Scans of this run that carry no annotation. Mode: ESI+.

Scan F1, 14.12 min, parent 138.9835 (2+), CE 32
262.217	999
66.135	838

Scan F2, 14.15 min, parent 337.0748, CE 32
337.076	999
195.099	542
209.115	168
218.867	167
202.874	125
220.884	83
290.963	59

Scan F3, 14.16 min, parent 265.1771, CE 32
227.951	999
220.996	961
202.985	835
236.952	720
84.959	708
232.997	639
251.005	604
218.917	554
206.867	541
96.937	506
208.883	471
146.975	450
72.937	429
224.878	410
220.947	370
232.938	345
203.883	333
190.985	330
57.070	289
188.972	289
114.947	280

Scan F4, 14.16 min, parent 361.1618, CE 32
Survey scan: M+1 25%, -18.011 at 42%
343.228	999
253.140	952
177.113	875
119.084	860

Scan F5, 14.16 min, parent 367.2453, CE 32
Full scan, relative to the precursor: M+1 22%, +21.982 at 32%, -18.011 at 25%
367.242	999
80.948	118
148.854	59
77.059	52
62.048	47

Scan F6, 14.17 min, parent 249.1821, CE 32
161.096	999
249.184	247
176.120	116
220.907	89
150.068	79
202.895	68
188.969	51
133.065	51
202.985	36
174.900	32
170.956	27
156.890	25
206.979	22
58.961	20

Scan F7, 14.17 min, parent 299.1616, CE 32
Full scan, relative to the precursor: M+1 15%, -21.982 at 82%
285.031	999
283.045	748
255.859	668
270.818	587
253.849	556
254.859	508
84.960	504
281.050	463
282.279	435
284.858	375
285.858	370
267.021	351
270.974	316
73.046	309

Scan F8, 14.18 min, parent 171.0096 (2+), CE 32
157.018	999
110.957	933
108.941	791
74.931	285
89.071	264
95.934	259
106.957	192
156.963	158
92.947	130
72.045	122
78.931	119
124.970	116
138.952	108
124.937	95
136.935	88
96.941	84
128.987	78
79.938	63
126.952	62
62.936	62
114.970	59
158.018	57

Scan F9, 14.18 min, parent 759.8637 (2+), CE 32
598.891	999
439.916	411
599.892	338
757.871	266
596.899	184
405.876	132
584.906	108
435.918	107
453.925	106
437.917	95
440.917	94
612.894	91
397.906	89
600.889	79
597.887	78
291.804	76
759.857	76
920.827	75
755.872	61
307.803	58
423.889	55
297.814	54

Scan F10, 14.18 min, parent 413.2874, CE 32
301.141	999
189.015	269
171.005	200
80.948	129
100.957	118
302.800	115
106.900	90

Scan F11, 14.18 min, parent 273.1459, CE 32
185.057	999
220.884	206
218.869	110
202.873	92
81.031	67
203.069	65
219.875	64
201.865	61
67.935	58
203.880	47
212.973	42
84.960	37
51.941	33
258.904	29
259.066	27
243.101	25
183.913	24
227.974	22

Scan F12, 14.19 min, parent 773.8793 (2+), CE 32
598.893	999
439.917	470
757.872	432
599.890	338
916.855	291
584.914	248
758.857	222
612.889	198
596.897	188
917.824	169
405.874	158
743.879	129
437.923	126
435.924	121
397.904	118
453.923	117
771.851	117
759.861	115
594.891	111
755.863	95
440.921	95
597.905	87

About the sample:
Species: Homo sapiens
Mass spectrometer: Thermo Q Exactive HF-X Orbitrap
Sample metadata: birth outcome: Not-live birth; material: seminal plasma; clinical group: low semen quality; seminal quality: LSQ; chromatography: Reversed phase; Acquity UPLC HSS T3 C18 (100 x 2.1mm, 1.8um)
Title: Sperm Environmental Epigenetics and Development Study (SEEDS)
